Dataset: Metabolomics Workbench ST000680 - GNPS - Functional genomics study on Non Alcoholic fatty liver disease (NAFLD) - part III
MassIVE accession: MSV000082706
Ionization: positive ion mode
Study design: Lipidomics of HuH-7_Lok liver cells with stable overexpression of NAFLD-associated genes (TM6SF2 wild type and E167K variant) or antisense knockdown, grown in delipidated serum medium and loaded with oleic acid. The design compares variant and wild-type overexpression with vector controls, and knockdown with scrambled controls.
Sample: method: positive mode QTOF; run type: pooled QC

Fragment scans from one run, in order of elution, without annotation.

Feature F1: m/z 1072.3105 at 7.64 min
221.0827 2
266.9969 2
281.0505 7
297.0822 2
341.0176 8
355.0705 24
371.1016 23
429.0889 16
445.1208 17
503.1065 8
519.1401 3
577.1275 2
1037.2708 18
1072.3085 100

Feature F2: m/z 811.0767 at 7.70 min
184.0705 5
626.5872 8
627.5861 64
628.5945 4
750.5640 7
751.5805 100
752.5750 9
808.0621 3

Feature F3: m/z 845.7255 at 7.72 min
184.0723 16
787.6683 100

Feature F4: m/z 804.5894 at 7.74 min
184.0729 4
237.0795 15
311.0926 1
385.2729 7
413.2684 4
414.2695 3
420.3266 2
621.4816 3
663.5699 3
745.4714 3
746.6032 1
755.2180 5
761.5516 2
804.5826 100

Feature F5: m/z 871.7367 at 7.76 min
184.0726 16
813.6876 100
871.7399 18

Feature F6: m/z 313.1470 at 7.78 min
91.0546 83
149.0241 100
205.0893 20
212.1296 30
239.0698 20
296.1995 8
313.1501 11

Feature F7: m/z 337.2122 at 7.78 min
59.0620 100
95.0913 4
133.1023 5
254.1452 5
337.2128 77

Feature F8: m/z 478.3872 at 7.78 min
88.0770 4
88.1133 100
418.3342 10
426.3152 15
461.2567 6
478.3941 77

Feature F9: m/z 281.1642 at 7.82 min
93.0325 3
121.0294 6
122.0334 5
123.0354 7
149.0245 53
150.0260 92
151.0284 100
205.0837 5
206.0872 12
207.0903 25
281.1649 35

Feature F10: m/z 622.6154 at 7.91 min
252.2686 7
264.2717 54
282.2832 6
341.2892 5
586.5798 6
587.5629 8
604.6096 100
605.5926 15
605.6495 11
622.6237 15

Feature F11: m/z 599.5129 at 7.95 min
59.0615 20
231.1034 21
326.2773 2
564.4955 13
564.5211 13
582.5413 13
599.5137 100

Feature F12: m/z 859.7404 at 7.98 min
184.0720 13
801.6797 100

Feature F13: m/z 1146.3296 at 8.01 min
221.0842 2
266.9991 3
281.0513 8
341.0181 8
355.0703 25
371.1015 25
429.0892 23
445.1208 20
503.1080 9
519.1395 5
577.1252 3
1095.2529 3
1111.2894 26
1146.3254 100

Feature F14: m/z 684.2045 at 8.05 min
147.0655 2
207.0317 4
221.0844 8
266.9996 4
281.0508 6
295.1035 2
341.0185 27
355.0704 19
400.9849 3
429.0896 42
475.0038 1
489.0551 2
684.2024 100

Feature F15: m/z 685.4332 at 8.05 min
207.0315 10
221.0835 19
222.0853 10
266.9988 8
281.0502 11
282.0527 7
341.0183 51
342.0183 54
355.0702 30
356.0709 37
401.9825 7
429.0891 56
430.0906 100
685.4333 19

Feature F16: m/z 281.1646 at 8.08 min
149.0228 56
150.0264 78
151.0291 100
205.0836 6
206.0894 8
207.0907 27
281.1632 24

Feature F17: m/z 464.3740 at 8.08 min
74.1001 61
429.3817 20
431.0840 5
446.4795 20
464.3715 100

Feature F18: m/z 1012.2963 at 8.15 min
237.0759 2
281.0532 4
281.0612 1
282.0483 2
341.0055 2
355.0699 5
371.1066 19
445.1151 4
503.1124 3
838.7102 2
963.2288 13
963.2603 4
977.2747 9
1012.3112 100

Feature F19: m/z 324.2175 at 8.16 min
149.0243 85
205.0897 58
223.1065 9
279.1615 100
289.1643 20
324.2177 87

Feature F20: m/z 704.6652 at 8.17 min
59.0640 13
86.0960 2
184.0708 27
317.2154 4
369.3473 19
370.3492 7
628.6058 13
704.6688 100

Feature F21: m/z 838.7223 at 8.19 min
654.6149 10
655.6207 50
778.6115 12
779.6141 100

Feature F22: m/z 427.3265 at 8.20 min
162.9432 13
185.1231 6
264.2729 15
383.1763 7
418.3269 19
427.3294 100

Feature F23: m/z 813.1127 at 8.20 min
184.0694 78
184.0847 32
264.2704 38
265.2602 38
265.2763 13
650.6402 100

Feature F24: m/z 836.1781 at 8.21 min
474.3693 4
519.3679 2
615.6404 2
633.6232 4
633.6505 2
652.5968 5
653.6226 2
654.6092 7
776.5803 5
777.5974 3
778.6037 7
805.1297 3
834.6594 10
836.1750 100

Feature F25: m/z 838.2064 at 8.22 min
654.6124 73
655.6168 27
778.6084 100
779.6105 64

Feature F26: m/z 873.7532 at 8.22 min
184.0731 11
815.6991 100
873.7495 24

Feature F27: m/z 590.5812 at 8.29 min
133.0855 3
224.2345 5
236.2377 36
247.2000 2
250.2515 11
254.2462 4
291.2276 9
425.3347 2
447.2635 6
560.5895 2
572.5655 6
572.6050 4
573.3954 28
590.5873 100

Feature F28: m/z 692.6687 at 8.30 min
59.0621 6
301.1412 22
302.1430 12
413.2657 42
414.2691 65
616.6098 3
692.6652 100

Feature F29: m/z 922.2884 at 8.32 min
266.9950 3
281.0508 4
341.0159 7
355.0721 15
371.0998 25
429.0901 9
445.1165 16
503.1092 3
643.2812 3
778.6026 5
837.6808 25
839.6791 3
840.7185 4
922.2910 100

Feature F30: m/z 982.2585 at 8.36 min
223.0678 1
267.0029 1
281.0527 3
297.0978 1
341.0150 5
355.0694 15
371.1012 15
429.0918 8
429.1151 1
445.1206 7
503.1157 1
519.1475 2
965.7681 1
982.2608 100
